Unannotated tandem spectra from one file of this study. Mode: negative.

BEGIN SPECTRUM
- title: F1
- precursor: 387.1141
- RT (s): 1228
m/e | I
:-: | :-:
341.212 | 100
END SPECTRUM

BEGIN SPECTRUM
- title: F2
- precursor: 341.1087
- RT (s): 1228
m/e | I
:-: | :-:
178.982 | 100
160.998 | 21
148.992 | 3
142.911 | 18
130.950 | 6
118.981 | 14
112.972 | 13
100.960 | 6
END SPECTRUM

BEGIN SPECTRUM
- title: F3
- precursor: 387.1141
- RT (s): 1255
m/e | I
:-: | :-:
341.154 | 100
END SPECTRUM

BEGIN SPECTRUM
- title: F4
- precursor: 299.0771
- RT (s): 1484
m/e | I
:-: | :-:
281.081 | 4
253.055 | 8
137.022 | 100
92.932 | 5
END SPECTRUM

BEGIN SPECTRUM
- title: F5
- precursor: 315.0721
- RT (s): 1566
m/e | I
:-: | :-:
255.058 | 37
195.067 | 25
153.012 | 100
108.995 | 8
END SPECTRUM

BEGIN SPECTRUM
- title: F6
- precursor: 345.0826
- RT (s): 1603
m/e | I
:-: | :-:
299.079 | 100
183.075 | 3
END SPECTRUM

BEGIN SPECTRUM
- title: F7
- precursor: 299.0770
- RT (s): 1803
m/e | I
:-: | :-:
239.060 | 97
209.019 | 26
179.007 | 90
150.982 | 4
136.945 | 100
112.909 | 4
92.972 | 3
END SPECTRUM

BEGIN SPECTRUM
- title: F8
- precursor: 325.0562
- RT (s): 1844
m/e | I
:-: | :-:
307.147 | 8
281.100 | 12
237.169 | 5
168.943 | 100
167.923 | 5
125.002 | 6
END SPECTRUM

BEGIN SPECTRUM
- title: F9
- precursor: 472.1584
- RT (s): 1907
m/e | I
:-: | :-:
454.217 | 23
429.240 | 15
411.249 | 9
404.347 | 100
385.281 | 7
343.126 | 27
300.217 | 42
END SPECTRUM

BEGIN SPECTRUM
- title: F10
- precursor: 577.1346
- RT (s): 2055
m/e | I
:-: | :-:
560.242 | 3
559.183 | 13
452.253 | 6
451.170 | 32
426.163 | 15
425.169 | 100
408.251 | 12
407.155 | 40
299.200 | 5
289.136 | 20
287.257 | 7
END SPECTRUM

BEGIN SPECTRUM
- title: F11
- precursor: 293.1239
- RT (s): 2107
m/e | I
:-: | :-:
275.029 | 3
249.047 | 3
173.084 | 5
130.976 | 100
128.042 | 4
118.932 | 5
112.905 | 4
100.856 | 5
88.932 | 4
END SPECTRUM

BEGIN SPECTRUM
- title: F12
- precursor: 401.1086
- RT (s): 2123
m/e | I
:-: | :-:
355.102 | 100
193.092 | 24
END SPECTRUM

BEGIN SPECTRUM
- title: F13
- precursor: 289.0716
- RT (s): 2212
m/e | I
:-: | :-:
271.207 | 6
247.126 | 6
245.158 | 100
231.065 | 5
205.026 | 35
203.025 | 7
178.968 | 12
125.048 | 4
END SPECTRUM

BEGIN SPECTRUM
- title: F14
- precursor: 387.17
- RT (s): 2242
m/e | I
:-: | :-:
369.258 | 18
341.210 | 100
289.079 | 4
225.145 | 4
207.173 | 56
163.043 | 29
END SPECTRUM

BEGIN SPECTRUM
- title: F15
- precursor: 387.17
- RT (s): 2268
m/e | I
:-: | :-:
369.280 | 18
341.137 | 100
207.132 | 72
179.103 | 4
163.117 | 39
END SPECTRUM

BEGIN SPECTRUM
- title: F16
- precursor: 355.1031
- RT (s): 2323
m/e | I
:-: | :-:
295.164 | 7
265.130 | 4
235.032 | 10
217.121 | 59
193.004 | 100
174.999 | 37
160.077 | 3
134.017 | 4
END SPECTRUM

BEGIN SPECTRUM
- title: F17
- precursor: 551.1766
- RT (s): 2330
m/e | I
:-: | :-:
533.397 | 5
505.210 | 5
389.185 | 100
341.106 | 6
193.111 | 8
END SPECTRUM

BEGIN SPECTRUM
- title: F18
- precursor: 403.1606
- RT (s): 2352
m/e | I
:-: | :-:
241.083 | 100
223.167 | 4
197.188 | 20
END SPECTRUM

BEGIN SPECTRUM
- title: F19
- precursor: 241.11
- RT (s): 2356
m/e | I
:-: | :-:
197.068 | 100
END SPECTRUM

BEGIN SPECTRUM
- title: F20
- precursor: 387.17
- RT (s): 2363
m/e | I
:-: | :-:
369.275 | 5
365.124 | 6
341.172 | 100
163.096 | 6
END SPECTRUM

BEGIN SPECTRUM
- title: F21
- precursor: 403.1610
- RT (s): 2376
m/e | I
:-: | :-:
385.169 | 6
343.264 | 9
241.102 | 100
197.141 | 19
END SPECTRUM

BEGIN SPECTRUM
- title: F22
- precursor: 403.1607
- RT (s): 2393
m/e | I
:-: | :-:
242.108 | 46
241.117 | 100
198.186 | 8
197.113 | 16
END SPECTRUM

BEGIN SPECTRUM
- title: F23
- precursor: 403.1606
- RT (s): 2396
m/e | I
:-: | :-:
242.175 | 23
241.115 | 100
198.132 | 4
197.172 | 14
END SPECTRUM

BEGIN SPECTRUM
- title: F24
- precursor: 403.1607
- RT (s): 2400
m/e | I
:-: | :-:
241.164 | 100
197.090 | 18
END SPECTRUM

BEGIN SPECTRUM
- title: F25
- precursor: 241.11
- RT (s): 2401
m/e | I
:-: | :-:
197.086 | 100
END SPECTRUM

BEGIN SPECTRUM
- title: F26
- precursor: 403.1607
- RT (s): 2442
m/e | I
:-: | :-:
343.200 | 4
241.082 | 100
197.156 | 15
END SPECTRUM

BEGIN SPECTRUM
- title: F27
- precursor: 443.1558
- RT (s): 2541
m/e | I
:-: | :-:
419.715 | 4
401.231 | 100
383.158 | 8
END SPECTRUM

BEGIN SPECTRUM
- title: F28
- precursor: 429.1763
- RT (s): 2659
m/e | I
:-: | :-:
383.063 | 4
369.134 | 4
267.114 | 100
223.219 | 31
END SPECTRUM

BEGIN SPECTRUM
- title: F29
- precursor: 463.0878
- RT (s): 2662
m/e | I
:-: | :-:
441.358 | 5
302.088 | 18
301.073 | 100
300.146 | 26
END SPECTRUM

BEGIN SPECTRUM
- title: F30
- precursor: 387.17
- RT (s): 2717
m/e | I
:-: | :-:
341.144 | 21
207.082 | 100
178.956 | 4
163.106 | 14
END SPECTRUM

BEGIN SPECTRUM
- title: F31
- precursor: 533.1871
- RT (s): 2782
m/e | I
:-: | :-:
487.028 | 100
486.392 | 10
371.154 | 6
353.275 | 10
293.213 | 65
END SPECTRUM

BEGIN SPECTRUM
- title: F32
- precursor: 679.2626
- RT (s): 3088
m/e | I
:-: | :-:
635.357 | 100
END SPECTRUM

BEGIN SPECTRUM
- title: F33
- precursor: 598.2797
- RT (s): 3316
m/e | I
:-: | :-:
306.114 | 100
288.065 | 5
272.138 | 6
254.147 | 9
END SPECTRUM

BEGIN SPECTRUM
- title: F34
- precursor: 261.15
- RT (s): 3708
m/e | I
:-: | :-:
243.134 | 100
END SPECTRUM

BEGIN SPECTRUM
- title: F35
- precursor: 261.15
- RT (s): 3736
m/e | I
:-: | :-:
243.148 | 100
END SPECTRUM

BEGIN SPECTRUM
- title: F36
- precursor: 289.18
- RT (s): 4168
m/e | I
:-: | :-:
271.172 | 100
END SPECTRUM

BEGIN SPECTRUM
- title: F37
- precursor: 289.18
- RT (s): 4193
m/e | I
:-: | :-:
271.163 | 100
END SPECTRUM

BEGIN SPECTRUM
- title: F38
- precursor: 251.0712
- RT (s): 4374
m/e | I
:-: | :-:
247.974 | 7
237.272 | 10
234.100 | 8
224.046 | 97
223.246 | 100
222.120 | 34
210.025 | 22
209.167 | 41
208.034 | 68
207.251 | 73
196.192 | 4
195.115 | 18
181.144 | 12
180.112 | 17
175.147 | 14
149.169 | 14
140.862 | 8
123.015 | 4
END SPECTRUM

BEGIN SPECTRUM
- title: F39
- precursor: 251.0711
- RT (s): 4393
m/e | I
:-: | :-:
251.074 | 100
233.097 | 1
223.162 | 7
222.270 | 11
209.164 | 10
206.990 | 19
195.097 | 3
193.078 | 5
174.089 | 1
105.114 | 1
END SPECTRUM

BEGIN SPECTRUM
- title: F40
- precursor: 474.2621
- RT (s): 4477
m/e | I
:-: | :-:
277.265 | 100
END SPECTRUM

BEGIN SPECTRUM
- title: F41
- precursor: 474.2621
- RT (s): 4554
m/e | I
:-: | :-:
277.269 | 100
END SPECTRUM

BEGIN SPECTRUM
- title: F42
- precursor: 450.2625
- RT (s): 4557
m/e | I
:-: | :-:
253.244 | 100
END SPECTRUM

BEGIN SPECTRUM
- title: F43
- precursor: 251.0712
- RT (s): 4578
m/e | I
:-: | :-:
251.070 | 100
235.233 | 2
233.135 | 8
223.177 | 12
222.274 | 4
214.885 | 11
209.177 | 6
207.260 | 18
195.036 | 5
189.069 | 6
183.131 | 3
181.169 | 4
179.134 | 2
177.190 | 3
174.023 | 2
160.966 | 7
135.096 | 3
80.994 | 2
END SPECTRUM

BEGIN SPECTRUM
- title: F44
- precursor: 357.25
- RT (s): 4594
m/e | I
:-: | :-:
341.334 | 20
339.246 | 100
323.262 | 8
321.353 | 3
313.061 | 4
229.089 | 4
END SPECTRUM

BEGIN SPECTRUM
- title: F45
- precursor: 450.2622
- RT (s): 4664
m/e | I
:-: | :-:
253.243 | 100
END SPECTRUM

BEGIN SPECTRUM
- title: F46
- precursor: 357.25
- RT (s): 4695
m/e | I
:-: | :-:
341.283 | 17
339.253 | 100
323.318 | 8
313.308 | 6
299.258 | 3
END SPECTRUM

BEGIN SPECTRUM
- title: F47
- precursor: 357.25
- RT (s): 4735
m/e | I
:-: | :-:
341.419 | 14
339.257 | 100
323.300 | 8
299.107 | 3
297.255 | 4
END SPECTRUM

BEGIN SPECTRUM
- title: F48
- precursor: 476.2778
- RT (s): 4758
m/e | I
:-: | :-:
279.296 | 100
END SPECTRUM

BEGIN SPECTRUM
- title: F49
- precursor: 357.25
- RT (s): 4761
m/e | I
:-: | :-:
341.301 | 18
339.254 | 100
323.257 | 11
313.269 | 3
297.120 | 3
285.232 | 7
271.298 | 5
END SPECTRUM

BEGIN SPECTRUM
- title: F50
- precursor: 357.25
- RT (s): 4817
m/e | I
:-: | :-:
341.256 | 15
339.244 | 100
313.345 | 3
285.140 | 4
243.119 | 4
229.181 | 3
END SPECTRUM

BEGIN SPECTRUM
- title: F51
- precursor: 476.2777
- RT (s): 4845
m/e | I
:-: | :-:
279.245 | 100
END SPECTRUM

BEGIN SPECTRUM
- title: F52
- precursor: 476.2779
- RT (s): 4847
m/e | I
:-: | :-:
279.236 | 100
END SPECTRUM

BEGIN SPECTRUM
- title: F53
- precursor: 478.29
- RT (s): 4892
m/e | I
:-: | :-:
462.308 | 4
460.159 | 63
459.022 | 12
451.396 | 11
442.340 | 10
441.200 | 4
440.251 | 19
433.868 | 12
432.755 | 6
431.997 | 15
418.260 | 4
416.864 | 12
416.247 | 15
406.246 | 10
379.230 | 13
296.169 | 5
292.909 | 13
242.215 | 100
END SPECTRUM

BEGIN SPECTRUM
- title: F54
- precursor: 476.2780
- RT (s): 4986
m/e | I
:-: | :-:
279.241 | 100
END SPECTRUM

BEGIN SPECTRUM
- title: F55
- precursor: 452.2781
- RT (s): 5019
m/e | I
:-: | :-:
255.263 | 100
END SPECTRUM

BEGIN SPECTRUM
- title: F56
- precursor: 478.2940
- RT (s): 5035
m/e | I
:-: | :-:
253.257 | 100
END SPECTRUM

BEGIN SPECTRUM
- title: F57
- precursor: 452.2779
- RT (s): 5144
m/e | I
:-: | :-:
255.271 | 100
END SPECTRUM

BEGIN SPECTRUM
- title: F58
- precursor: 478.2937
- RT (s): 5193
m/e | I
:-: | :-:
281.304 | 100
END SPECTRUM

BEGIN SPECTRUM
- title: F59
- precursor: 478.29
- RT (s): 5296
m/e | I
:-: | :-:
281.311 | 100
END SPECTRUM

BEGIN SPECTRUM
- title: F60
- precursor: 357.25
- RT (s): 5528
m/e | I
:-: | :-:
341.248 | 28
339.240 | 100
323.399 | 4
315.308 | 4
313.077 | 4
299.373 | 5
271.112 | 5
229.185 | 6
201.062 | 3
END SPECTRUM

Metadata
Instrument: LTQ-FT
